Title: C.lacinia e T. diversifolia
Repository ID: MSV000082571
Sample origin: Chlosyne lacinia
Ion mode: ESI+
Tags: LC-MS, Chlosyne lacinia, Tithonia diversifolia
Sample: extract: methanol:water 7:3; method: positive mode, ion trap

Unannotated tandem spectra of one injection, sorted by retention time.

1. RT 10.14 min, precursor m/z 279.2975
major [>30%]: 149.123	205.127	219.105
moderate [5-30%]: 201.074	237.952	243.180
minor [<5%]: 190.861	191.039	220.179	223.084	261.058

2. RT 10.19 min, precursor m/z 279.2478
major [>30%]: 149.097	205.102	219.079
moderate [5-30%]: 201.108	220.180
minor [<5%]: 187.210	262.148

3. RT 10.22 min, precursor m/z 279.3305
major [>30%]: 149.098	205.121	219.149
moderate [5-30%]: 201.192
minor [<5%]: 223.137

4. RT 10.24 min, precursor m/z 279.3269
major [>30%]: 149.122	205.095	219.153
moderate [5-30%]: 166.117	201.116	238.148
minor [<5%]: 204.773	223.117	261.187

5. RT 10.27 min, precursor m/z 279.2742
major [>30%]: 149.112	205.123	219.161
moderate [5-30%]: 201.109	223.206
minor [<5%]: 167.140	255.086	260.295	263.211

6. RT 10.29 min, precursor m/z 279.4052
major [>30%]: 149.119	219.128
moderate [5-30%]: 201.141	205.158	223.148
minor [<5%]: 173.148	243.242

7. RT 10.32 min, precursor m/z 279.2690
major [>30%]: 149.103	205.195	219.133
moderate [5-30%]: 201.125	261.179

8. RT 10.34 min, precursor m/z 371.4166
major [>30%]: 129.164	259.279
moderate [5-30%]: 241.253
minor [<5%]: 353.274	355.065

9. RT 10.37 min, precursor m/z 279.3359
major [>30%]: 149.123	205.112	219.095
moderate [5-30%]: 173.180	201.177	215.273
minor [<5%]: 125.117	191.113	261.305

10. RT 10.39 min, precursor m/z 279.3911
major [>30%]: 149.127	205.133	219.121
moderate [5-30%]: 201.003	204.877	255.992
minor [<5%]: 191.023	201.228

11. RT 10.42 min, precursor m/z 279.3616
major [>30%]: 149.149	205.180	219.117
moderate [5-30%]: 191.080	201.134
minor [<5%]: 250.960

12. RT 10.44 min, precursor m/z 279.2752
major [>30%]: 149.102	205.153	219.115
moderate [5-30%]: 201.137	262.304
minor [<5%]: 223.111

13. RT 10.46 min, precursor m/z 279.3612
major [>30%]: 149.131	219.155
moderate [5-30%]: 201.088	204.897	205.158
minor [<5%]: 222.898	237.915

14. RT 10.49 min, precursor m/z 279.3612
major [>30%]: 149.125	205.105	219.137
moderate [5-30%]: 201.059
minor [<5%]: 204.778	237.211	261.124

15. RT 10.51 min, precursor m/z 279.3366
major [>30%]: 149.119	205.144	219.104
moderate [5-30%]: 201.145
minor [<5%]: 167.099	223.210	231.273

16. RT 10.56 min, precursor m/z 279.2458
major [>30%]: 149.136	205.126	219.124
moderate [5-30%]: 201.145
minor [<5%]: 133.115	187.211	243.057

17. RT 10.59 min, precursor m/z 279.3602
major [>30%]: 149.107	205.156	219.115
moderate [5-30%]: 201.063
minor [<5%]: 167.086	237.867

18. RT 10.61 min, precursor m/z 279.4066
major [>30%]: 149.098	205.134	219.111
moderate [5-30%]: 201.131	204.863	223.141
minor [<5%]: 235.117

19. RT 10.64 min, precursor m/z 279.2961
major [>30%]: 149.117	205.127	219.101
moderate [5-30%]: 201.165	223.139
minor [<5%]: 167.065	222.211

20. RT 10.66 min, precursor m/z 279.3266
major [>30%]: 149.103	205.132	219.091
moderate [5-30%]: 201.140	219.251
minor [<5%]: 167.091	261.126

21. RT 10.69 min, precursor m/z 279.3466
major [>30%]: 149.103	205.103	219.123
moderate [5-30%]: 150.185	201.108	205.249	223.156
minor [<5%]: 215.248

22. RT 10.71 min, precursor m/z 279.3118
major [>30%]: 149.106	219.075
moderate [5-30%]: 201.166	204.828	205.179	219.270
minor [<5%]: 187.148	204.148	261.273

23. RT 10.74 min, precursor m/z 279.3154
major [>30%]: 149.131	205.150	219.135
moderate [5-30%]: 201.114
minor [<5%]: 173.104	223.164

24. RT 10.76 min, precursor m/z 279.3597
major [>30%]: 149.140	205.113	219.139
moderate [5-30%]: 201.138
minor [<5%]: 137.180	190.086

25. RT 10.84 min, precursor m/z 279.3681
major [>30%]: 149.087	205.116	219.082
moderate [5-30%]: 201.106	233.148
minor [<5%]: 204.184	237.929	261.305

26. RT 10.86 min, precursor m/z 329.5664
major [>30%]: 257.286	275.296	293.282	311.289
moderate [5-30%]: 159.184	171.201	173.172	201.235	225.195
minor [<5%]: 185.226	187.148	205.253	219.242

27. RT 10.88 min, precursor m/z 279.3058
major [>30%]: 149.128	205.115	219.155
moderate [5-30%]: 201.086	261.272
minor [<5%]: 223.186

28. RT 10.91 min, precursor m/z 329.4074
major [>30%]: 257.269	275.294	293.277	311.272
moderate [5-30%]: 159.188	173.174	177.227	185.181	203.221	229.222	235.209	239.281
minor [<5%]: 129.102	207.128

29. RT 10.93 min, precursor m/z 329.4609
major [>30%]: 275.283	293.301	311.269
moderate [5-30%]: 129.160	187.238	219.271	257.315
minor [<5%]: 185.163	189.136	197.231	209.179	215.202	229.149

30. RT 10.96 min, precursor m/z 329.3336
major [>30%]: 257.256	275.298	293.270	311.303
moderate [5-30%]: 147.173	149.118	171.155	173.183	191.179	201.176	239.227
minor [<5%]: 159.182	223.211	247.304

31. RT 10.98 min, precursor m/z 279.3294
major [>30%]: 149.104	205.105	219.107
moderate [5-30%]: 201.109
minor [<5%]: 167.189	181.117	189.148	189.809

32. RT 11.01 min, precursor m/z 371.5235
major [>30%]: 129.173	147.159	259.271
moderate [5-30%]: 241.244

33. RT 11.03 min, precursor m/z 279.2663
major [>30%]: 149.094	205.123	219.121
moderate [5-30%]: 201.129	223.211

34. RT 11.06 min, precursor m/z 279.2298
major [>30%]: 149.136	205.108	219.156
moderate [5-30%]: 201.052	201.228	218.179
minor [<5%]: 159.179	189.211	256.742

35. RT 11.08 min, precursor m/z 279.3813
major [>30%]: 149.100	219.141
moderate [5-30%]: 173.208	201.142	205.137	261.271
minor [<5%]: 159.155

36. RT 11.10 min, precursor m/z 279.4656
major [>30%]: 149.125	219.118
moderate [5-30%]: 191.145	201.115	205.099	261.257

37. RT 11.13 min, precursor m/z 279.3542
major [>30%]: 149.073	201.153	205.186	219.108
moderate [5-30%]: 163.173	223.051	261.312
minor [<5%]: 221.184

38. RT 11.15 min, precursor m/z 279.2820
major [>30%]: 149.117	205.100	219.108
moderate [5-30%]: 201.074	215.252	243.282	261.306
minor [<5%]: 166.117	200.086	204.250	264.054

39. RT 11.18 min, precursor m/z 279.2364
major [>30%]: 149.163	219.128
moderate [5-30%]: 201.144	205.101	261.267
minor [<5%]: 195.117

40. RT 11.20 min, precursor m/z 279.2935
major [>30%]: 149.127	219.122
moderate [5-30%]: 167.104	201.109	205.086	237.179	261.293
minor [<5%]: 147.179

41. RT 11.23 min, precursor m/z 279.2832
major [>30%]: 149.142	219.136
moderate [5-30%]: 201.131	205.123	261.274
minor [<5%]: 163.199	191.154

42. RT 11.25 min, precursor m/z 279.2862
major [>30%]: 149.118	201.075	205.115	219.097
moderate [5-30%]: 191.196	261.155
minor [<5%]: 183.117	260.276

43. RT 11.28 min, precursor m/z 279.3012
major [>30%]: 149.136	205.133	219.140
moderate [5-30%]: 201.092	223.142
minor [<5%]: 191.148	233.113	241.242	251.211

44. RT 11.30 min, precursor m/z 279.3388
major [>30%]: 149.113	219.116
moderate [5-30%]: 201.115	205.148	243.187
minor [<5%]: 223.148

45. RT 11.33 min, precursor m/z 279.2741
major [>30%]: 149.110	205.115	219.101
moderate [5-30%]: 191.091
minor [<5%]: 167.086	201.120	241.023

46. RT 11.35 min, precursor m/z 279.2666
major [>30%]: 149.117	205.052	219.145
moderate [5-30%]: 201.088	205.192	223.177
minor [<5%]: 220.134	233.179

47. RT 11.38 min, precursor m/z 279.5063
major [>30%]: 149.119	205.143	219.148
moderate [5-30%]: 150.090	191.189	201.102
minor [<5%]: 173.023	238.081

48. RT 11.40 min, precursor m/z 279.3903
major [>30%]: 149.138	205.129	219.131
moderate [5-30%]: 201.112	261.173
minor [<5%]: 243.304

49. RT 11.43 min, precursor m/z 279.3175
major [>30%]: 149.098	219.138
moderate [5-30%]: 201.066	203.867	205.178
minor [<5%]: 201.209	229.211

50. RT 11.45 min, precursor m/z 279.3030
major [>30%]: 149.143	205.147	219.155
moderate [5-30%]: 191.026	201.151	204.807	237.094	261.148

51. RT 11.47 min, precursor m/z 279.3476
major [>30%]: 149.126	219.115
moderate [5-30%]: 201.199	205.078
minor [<5%]: 191.066

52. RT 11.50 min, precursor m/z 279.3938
major [>30%]: 149.114	205.137	219.156
moderate [5-30%]: 191.054	201.143	223.175

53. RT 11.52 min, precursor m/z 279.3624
major [>30%]: 149.125	205.132	219.158
moderate [5-30%]: 201.109	233.117
minor [<5%]: 167.142	190.974

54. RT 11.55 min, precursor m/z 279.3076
major [>30%]: 149.124	205.101	219.157
moderate [5-30%]: 201.106	206.211
minor [<5%]: 233.148

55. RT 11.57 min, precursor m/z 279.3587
major [>30%]: 149.112	205.137	219.123
moderate [5-30%]: 201.086	223.136
minor [<5%]: 217.138

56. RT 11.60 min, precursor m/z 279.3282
major [>30%]: 149.135	205.110	219.096
moderate [5-30%]: 173.086	201.157	261.177
minor [<5%]: 223.242

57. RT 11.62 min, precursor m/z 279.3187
major [>30%]: 149.122	205.157	219.120
moderate [5-30%]: 201.171	204.217
minor [<5%]: 191.099	262.117

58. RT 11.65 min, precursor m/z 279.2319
major [>30%]: 149.121	219.123
moderate [5-30%]: 201.116	205.136
minor [<5%]: 167.179

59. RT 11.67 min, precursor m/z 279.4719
major [>30%]: 149.104	219.124
moderate [5-30%]: 201.113	205.178
minor [<5%]: 223.265

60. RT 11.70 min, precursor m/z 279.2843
major [>30%]: 149.099	205.185	219.134
moderate [5-30%]: 201.186	223.243
minor [<5%]: 167.098	187.176	191.839

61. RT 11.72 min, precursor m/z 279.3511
major [>30%]: 149.123	205.133	219.098
moderate [5-30%]: 167.172	201.101
minor [<5%]: 223.199	237.176

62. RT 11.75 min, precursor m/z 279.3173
major [>30%]: 149.128	205.138	219.113
moderate [5-30%]: 201.076	220.075	261.023
minor [<5%]: 190.063	243.058

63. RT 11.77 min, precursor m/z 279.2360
major [>30%]: 149.112	205.133	219.127
moderate [5-30%]: 167.123	201.116
minor [<5%]: 191.148	222.180	223.097

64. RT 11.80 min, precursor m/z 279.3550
major [>30%]: 149.104	205.136	219.111
moderate [5-30%]: 191.153	201.160
minor [<5%]: 197.055	260.211

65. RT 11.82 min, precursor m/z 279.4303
major [>30%]: 149.120	201.116	219.138
moderate [5-30%]: 205.161

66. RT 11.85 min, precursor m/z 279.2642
major [>30%]: 149.162	219.119
moderate [5-30%]: 201.136	205.168
minor [<5%]: 191.089

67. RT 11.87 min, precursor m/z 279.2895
major [>30%]: 149.111	205.142	219.117
moderate [5-30%]: 201.128
minor [<5%]: 163.148	242.148	260.273

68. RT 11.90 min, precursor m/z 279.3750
major [>30%]: 149.106	205.120	219.124
moderate [5-30%]: 191.165	201.107	247.179
minor [<5%]: 223.162	233.180	243.117

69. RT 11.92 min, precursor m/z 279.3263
major [>30%]: 149.114	219.105
moderate [5-30%]: 190.977	191.211	201.076	205.136
minor [<5%]: 172.086	215.179	255.930

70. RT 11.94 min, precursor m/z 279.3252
major [>30%]: 149.115	205.152	219.138
moderate [5-30%]: 167.171	201.081
minor [<5%]: 223.160

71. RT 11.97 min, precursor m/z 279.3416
major [>30%]: 149.124	205.124	219.085
moderate [5-30%]: 191.111	201.085	255.898
minor [<5%]: 157.179	173.179	223.186	261.160

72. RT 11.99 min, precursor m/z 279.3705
major [>30%]: 149.098	205.144	219.143
moderate [5-30%]: 167.117	201.129	204.854	261.180
minor [<5%]: 223.248	233.211

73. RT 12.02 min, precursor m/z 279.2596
major [>30%]: 149.125	205.129	219.117
moderate [5-30%]: 191.178	201.127	204.811
minor [<5%]: 152.148	260.929

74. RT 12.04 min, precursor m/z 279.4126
major [>30%]: 149.140	205.093	219.120
moderate [5-30%]: 201.157

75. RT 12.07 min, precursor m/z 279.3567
major [>30%]: 149.105	219.132
moderate [5-30%]: 191.238	196.179	201.112	205.118	261.208
minor [<5%]: 222.023	223.241

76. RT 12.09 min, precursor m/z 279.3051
major [>30%]: 149.089	219.112
moderate [5-30%]: 201.160	205.039	205.230
minor [<5%]: 223.164

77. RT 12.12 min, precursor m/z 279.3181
major [>30%]: 149.116	205.118	219.121
moderate [5-30%]: 201.133
minor [<5%]: 191.211	256.148

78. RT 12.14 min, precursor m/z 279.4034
major [>30%]: 149.121	219.151
moderate [5-30%]: 201.124	205.123

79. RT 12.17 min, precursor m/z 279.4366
major [>30%]: 149.131	205.161	219.140
moderate [5-30%]: 201.137
minor [<5%]: 237.958	261.197

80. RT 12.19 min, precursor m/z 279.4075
major [>30%]: 149.121	201.107	205.128	219.130
minor [<5%]: 166.898	204.252	243.270	261.273

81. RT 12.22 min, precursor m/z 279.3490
major [>30%]: 149.139	205.121	219.141
moderate [5-30%]: 201.138

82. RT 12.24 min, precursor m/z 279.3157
major [>30%]: 149.132	219.141
moderate [5-30%]: 201.095	205.162
minor [<5%]: 261.213

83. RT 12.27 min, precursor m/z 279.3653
major [>30%]: 149.108	205.150	219.114
moderate [5-30%]: 201.151
minor [<5%]: 163.211

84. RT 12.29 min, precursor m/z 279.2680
major [>30%]: 149.156	205.149	219.110
moderate [5-30%]: 201.102	223.208
minor [<5%]: 145.086	191.117	204.806

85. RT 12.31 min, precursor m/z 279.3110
major [>30%]: 149.121	219.146
moderate [5-30%]: 201.182	204.150	205.171	215.201	223.100	261.288
minor [<5%]: 187.242	233.148

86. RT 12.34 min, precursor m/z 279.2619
major [>30%]: 149.135	205.095	219.154
moderate [5-30%]: 201.081
minor [<5%]: 199.180	237.248	261.262

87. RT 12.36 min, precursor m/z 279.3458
major [>30%]: 149.135	205.106	219.120
moderate [5-30%]: 177.172	201.202
minor [<5%]: 190.932	223.117

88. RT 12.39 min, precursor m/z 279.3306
major [>30%]: 149.135	205.103	219.133
moderate [5-30%]: 201.114	243.294

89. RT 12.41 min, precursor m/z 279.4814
major [>30%]: 149.101	219.128
moderate [5-30%]: 201.130	205.105

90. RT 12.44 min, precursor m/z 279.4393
major [>30%]: 149.094	205.168	219.152
moderate [5-30%]: 201.069
minor [<5%]: 215.224	263.181

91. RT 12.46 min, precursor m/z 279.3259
major [>30%]: 149.093	205.099	219.137
moderate [5-30%]: 201.172	204.242	261.205
minor [<5%]: 187.179	193.211	243.155
